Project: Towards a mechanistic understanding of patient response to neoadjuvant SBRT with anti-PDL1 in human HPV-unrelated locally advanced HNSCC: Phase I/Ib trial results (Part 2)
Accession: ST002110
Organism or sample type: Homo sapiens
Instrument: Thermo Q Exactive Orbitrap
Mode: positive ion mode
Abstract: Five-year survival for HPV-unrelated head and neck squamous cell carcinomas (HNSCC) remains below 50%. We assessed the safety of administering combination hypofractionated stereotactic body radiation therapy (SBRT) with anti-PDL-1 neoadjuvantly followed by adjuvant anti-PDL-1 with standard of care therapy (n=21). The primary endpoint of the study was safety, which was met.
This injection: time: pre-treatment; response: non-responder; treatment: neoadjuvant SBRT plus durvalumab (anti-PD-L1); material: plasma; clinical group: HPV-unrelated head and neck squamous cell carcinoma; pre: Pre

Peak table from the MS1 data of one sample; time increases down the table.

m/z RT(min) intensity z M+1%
190.979 1.49 1.6e5 - -
210.024 1.49 1.1e5 - -
143.118 1.49 9.9e4 - -
144.138 1.49 7.6e4 - -
115.087 1.49 6.9e4 - -
117.102 1.49 5.9e4 - -
110.522 1.49 5.8e4 - -
140.962 1.49 4.6e4 - -
151.950 1.49 4.2e4 - -
211.136 1.49 3.9e4 - -
192.065 1.49 3.7e4 - -
146.081 1.49 3.3e4 - -
181.033 1.49 2.8e4 - -
180.034 1.49 2.7e4 - -
251.074 1.49 2.6e4 - -
77.999 1.49 2.3e4 - -
379.990 1.49 2.2e4 - -
171.993 1.50 3.0e5 - -
182.029 1.50 2.7e5 - -
130.086 1.50 1.8e5 - -
176.953 1.50 1.6e5 - -
209.092 1.50 1.2e5 - -
145.134 1.50 7.6e4 - -
148.097 1.50 6.3e4 - -
127.123 1.50 4.3e4 - -
180.950 1.50 4.2e4 - -
160.133 1.50 4.1e4 - -
144.043 1.50 3.5e4 - -
173.081 1.50 3.2e4 - -
99.092 1.50 3.0e4 - -
101.096 1.50 3.0e4 - -
157.097 1.50 2.9e4 - -
224.039 1.50 2.8e4 - -
227.200 1.50 2.5e4 - -
168.093 1.50 2.5e4 - -
139.963 1.50 2.5e4 - -
147.113 1.50 2.3e4 - -
125.060 1.50 2.3e4 - -
91.028 1.50 2.0e4 - -
114.971 1.50 1.9e4 - -
203.994 1.50 1.8e4 - -
173.117 1.50 1.8e4 - -
211.131 1.50 1.7e4 - -
158.972 1.50 2.0e4 - -
95.049 1.50 1.9e4 - -
149.060 1.51 9.7e4 - -
205.045 1.51 2.6e4 - -
135.117 1.51 2.0e4 - -
105.091 1.51 1.9e4 - -
167.083 1.51 1.8e4 - -
177.952 1.52 1.4e5 - -
144.081 1.52 5.7e4 - -
141.102 1.52 3.6e4 - -
107.049 1.52 2.6e4 - -
91.054 1.52 2.4e4 - -
101.011 1.52 2.4e4 - -
101.079 1.52 2.2e4 - -
118.065 1.52 5.9e4 - -
131.049 1.52 5.5e4 - -
113.107 1.52 2.0e4 - -
103.054 1.53 9.6e4 - -
125.107 1.54 1.6e5 - -
92.071 1.54 3.7e4 - -
139.087 1.54 2.8e4 - -
93.070 1.54 1.9e4 - -
224.076 1.55 2.9e5 - -
104.107 1.55 2.7e5 - -
252.071 1.55 2.6e5 - -
103.095 1.55 7.2e4 - -
229.055 1.55 4.1e4 - -
222.080 1.55 3.5e4 - -
76.076 1.55 2.6e4 - -
352.046 1.55 2.4e4 - -
168.090 1.55 2.1e4 - -
145.980 1.55 1.7e4 - -
223.079 1.55 3.3e4 - -
226.072 1.55 2.4e4 - -
112.519 1.56 5.4e4 - -
179.085 1.56 2.3e4 - -
86.084 1.56 2.3e4 - -
161.128 1.56 2.1e4 - -
156.102 1.56 1.8e4 - -
254.067 1.56 2.2e4 - -
111.044 1.56 2.0e4 - -
111.080 1.57 1.8e4 - -
162.149 1.58 6.4e4 - -
162.112 1.58 3.5e4 - -
199.999 1.58 2.3e4 - -
220.051 1.58 2.3e4 - -
225.080 1.58 2.1e4 - -
183.029 1.58 1.8e4 - -
236.947 1.58 1.7e4 - -
266.086 1.58 1.7e4 - -
159.101 1.58 1.7e4 - -
86.096 1.59 3.1e5 - -
189.959 1.59 7.7e4 - -
240.102 1.59 3.0e4 - -
130.123 1.59 2.6e4 - -
234.170 1.59 2.2e4 - -
91.050 1.59 1.8e4 - -
